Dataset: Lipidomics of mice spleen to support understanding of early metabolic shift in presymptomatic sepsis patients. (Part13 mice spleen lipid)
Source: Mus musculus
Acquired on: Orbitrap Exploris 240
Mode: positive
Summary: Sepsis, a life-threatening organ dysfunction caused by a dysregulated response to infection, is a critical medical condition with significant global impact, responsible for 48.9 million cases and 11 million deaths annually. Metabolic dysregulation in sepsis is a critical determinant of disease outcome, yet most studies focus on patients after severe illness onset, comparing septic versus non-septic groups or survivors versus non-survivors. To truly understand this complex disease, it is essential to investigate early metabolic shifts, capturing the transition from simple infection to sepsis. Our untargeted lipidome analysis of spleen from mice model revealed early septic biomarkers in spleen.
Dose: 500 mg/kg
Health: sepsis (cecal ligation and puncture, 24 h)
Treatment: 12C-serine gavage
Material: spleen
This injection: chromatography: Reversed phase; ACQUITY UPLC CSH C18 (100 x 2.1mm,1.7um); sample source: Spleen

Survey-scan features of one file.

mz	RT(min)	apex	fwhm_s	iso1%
416.228	0.61	1.9e6	4	-
347.204	0.61	1.6e6	3	-
279.116	0.61	1.0e6	3	-
513.808	0.62	1.3e6	6	-
236.025	0.64	1.0e6	4	-
226.081	0.64	8.9e5	4	-
309.227	0.65	1.7e6	5	-
667.950	0.65	1.7e6	6	68
388.394	0.65	6.9e5	5	-
207.159	0.65	5.2e5	3	-
292.263	0.66	2.5e6	5	29
384.296	0.66	2.0e6	5	-
442.337	0.66	1.7e6	6	-
445.636	0.66	1.7e6	5	-
375.210	0.66	1.7e6	5	31
483.646	0.66	1.4e6	4	81
282.996	0.66	8.8e5	4	-
298.216	0.66	6.9e5	4	-
266.152	0.66	6.5e5	3	-
641.437	0.66	6.3e5	4	-
235.090	0.66	4.9e5	5	-
220.146	0.66	4.6e5	4	-
724.966	0.67	1.9e6	4	-
429.220	0.67	9.2e5	5	-
445.058	0.67	8.2e5	3	-
251.185	0.67	6.3e5	3	-
250.178	0.67	6.3e5	4	-
399.070	0.68	1.5e6	4	-
446.305	0.68	6.6e5	3	-
314.196	0.68	4.3e5	4	-
439.101	0.69	1.5e6	4	30
996.600	0.69	1.3e6	9	54
228.196	0.70	1.7e6	5	-
219.712	0.70	8.0e5	5	-
249.106	0.70	6.2e5	3	-
279.093	0.71	9.0e5	3	-
297.106	0.72	2.1e6	5	-
308.028	0.72	1.8e6	4	-
206.078	0.72	1.7e6	4	-
477.380	0.72	1.5e6	2	-
627.385	0.72	1.4e6	7	-
514.297	0.74	1.6e6	7	-
476.266	0.74	1.2e6	5	-
486.266	0.74	1.1e6	6	-
500.302	0.74	9.4e5	5	-
277.107	0.75	2.6e6	3	-
547.280	0.75	1.9e6	5	-
227.451	0.75	1.6e6	5	-
703.396	0.75	1.6e6	3	-
483.249	0.75	1.5e6	4	-
297.133	0.76	1.6e6	5	-
341.089	0.76	1.5e6	3	-
441.208	0.76	1.5e6	5	-
472.290	0.76	1.4e6	5	-
208.072	0.77	2.6e6	3	-
640.896	0.77	1.4e6	2	-
530.311	0.77	1.2e6	5	-
516.295	0.78	1.3e6	5	-
458.289	0.79	1.1e6	3	-
367.104	0.79	9.4e5	3	-
263.128	0.79	5.1e5	8	-
457.222	0.79	4.4e5	3	-
483.981	0.80	8.6e5	3	-
295.101	0.80	6.6e5	4	-
219.712	0.80	4.1e5	7	-
578.374	0.81	8.7e5	10	-
429.227	0.81	7.5e5	3	-
540.363	0.81	7.4e5	7	-
866.556	0.81	5.6e5	9	-
219.187	0.81	3.6e5	3	-
356.071	0.81	2.9e5	3	-
413.196	0.81	2.8e5	2	-
471.185	0.82	6.1e5	3	-
279.102	0.82	4.1e5	3	-
317.130	0.82	3.8e5	3	-
495.304	0.82	3.6e5	3	-
560.335	0.82	3.4e5	3	-
579.042	0.82	2.4e5	9	-
355.069	0.83	6.3e5	6	-
381.120	0.83	4.6e5	4	-
755.469	0.83	3.6e5	5	47
540.697	0.83	3.1e5	6	-
214.253	0.83	2.8e5	3	-
493.353	0.83	2.8e5	3	57
434.032	0.83	2.7e5	7	-
251.070	0.83	2.5e5	3	-
472.306	0.84	9.1e5	3	35
335.133	0.84	7.7e5	5	21
399.217	0.84	4.9e5	3	-
471.340	0.84	3.7e5	5	50
880.620	0.84	3.4e5	5	52
454.317	0.84	2.6e5	3	-
294.243	0.84	2.2e5	5	-
253.180	0.86	4.8e5	3	-
836.594	0.86	4.4e5	5	50
309.031	0.86	3.9e5	4	-
348.059	0.86	3.2e5	3	-
570.282	0.86	2.9e5	3	-
282.905	0.86	2.6e5	13	-
329.153	0.86	2.5e5	3	-
407.136	0.86	2.2e5	8	-
209.096	0.86	2.1e5	4	-
288.290	0.87	1.5e6	6	19
307.033	0.87	1.0e6	4	-
792.568	0.87	9.5e5	5	35
533.285	0.87	6.2e5	4	36
460.197	0.87	5.7e5	4	35
477.223	0.87	4.7e5	4	-
304.300	0.87	4.7e5	4	24
551.136	0.87	4.6e5	2	-
283.126	0.87	4.3e5	5	19
427.314	0.87	3.8e5	4	49
505.255	0.87	3.2e5	4	-
449.327	0.87	3.1e5	5	66
437.374	0.87	2.4e5	3	-
567.364	0.88	1.8e6	5	33
414.228	0.88	1.1e6	4	30
339.153	0.88	1.0e6	6	21
442.259	0.88	4.2e5	4	32
371.198	0.88	3.2e5	3	-
1279.779	0.88	2.3e5	6	66
297.082	0.89	1.4e6	4	-
748.542	0.89	1.4e6	5	44
478.236	0.89	1.3e6	3	28
450.204	0.89	1.2e6	3	27
578.039	0.89	8.0e5	9	-
225.043	0.89	7.4e5	4	-
224.062	0.89	5.3e5	4	-
337.075	0.89	5.2e5	3	-
225.060	0.89	4.9e5	4	-
331.217	0.89	4.5e5	3	36
430.259	0.89	3.7e5	4	45
251.128	0.89	3.4e5	3	-
281.051	0.89	3.4e5	5	-
427.264	0.89	3.2e5	6	60
298.082	0.89	2.9e5	4	-
804.490	0.89	2.8e5	9	-
414.321	0.89	2.7e5	5	-
457.258	0.89	2.6e5	3	-
586.337	0.89	2.5e5	5	-
552.353	0.89	2.5e5	4	-
444.273	0.89	2.3e5	6	-
405.301	0.89	2.2e5	5	31
546.283	0.89	2.2e5	4	-
848.517	0.89	2.2e5	7	56
227.022	0.89	2.2e5	4	-
542.324	0.90	2.6e6	3	30
704.516	0.90	1.9e6	5	36
516.332	0.90	9.6e5	4	33
530.348	0.90	5.0e5	4	40
578.708	0.90	4.9e5	9	-
492.251	0.90	3.8e5	3	35
641.396	0.90	3.5e5	7	48
642.400	0.90	2.7e5	3	-
428.280	0.90	2.4e5	3	-
660.489	0.91	2.2e6	5	42
265.079	0.91	4.2e5	4	19
522.374	0.91	3.0e5	5	45
867.559	0.91	3.0e5	8	-
616.463	0.92	2.6e6	5	38
500.361	0.92	4.2e5	5	-
350.173	0.93	6.4e5	3	16
478.348	0.93	4.6e5	5	61
440.337	0.93	4.5e5	5	-
518.324	0.94	1.7e6	5	27
310.235	0.94	6.4e5	3	17
456.335	0.94	5.3e5	5	56
384.192	0.94	3.7e5	5	-
894.636	0.94	3.6e5	5	52
536.371	0.94	2.8e5	4	66
938.663	0.94	2.3e5	5	47
558.384	0.94	2.2e5	4	-
556.442	0.94	2.2e5	7	39
468.308	0.95	9.9e5	7	23
850.610	0.95	6.1e5	5	54
514.358	0.95	4.2e5	4	79
512.416	0.95	3.7e5	4	36
468.389	0.95	3.6e5	7	-
492.345	0.97	6.7e5	3	44
434.322	0.97	5.1e5	5	48
412.309	0.97	3.7e5	5	45
292.166	0.97	2.1e5	3	-
302.305	0.98	1.2e6	4	15
806.583	0.98	1.1e6	5	45
470.332	0.98	7.9e5	4	57
966.657	0.98	2.9e5	4	56
440.358	0.99	2.3e6	8	26
762.557	0.99	1.8e6	5	44
922.630	0.99	5.1e5	5	64
457.252	0.99	4.4e5	4	-
244.227	0.99	3.0e5	4	-
396.332	1.00	1.8e6	5	20
878.605	1.00	1.1e6	4	48
503.114	1.00	1.1e6	4	27
448.320	1.00	9.4e5	3	48
425.775	1.00	8.2e5	7	50
379.305	1.00	5.9e5	5	-
565.036	1.00	4.0e5	4	-
652.292	1.00	4.0e5	3	-
452.394	1.00	3.1e5	4	32
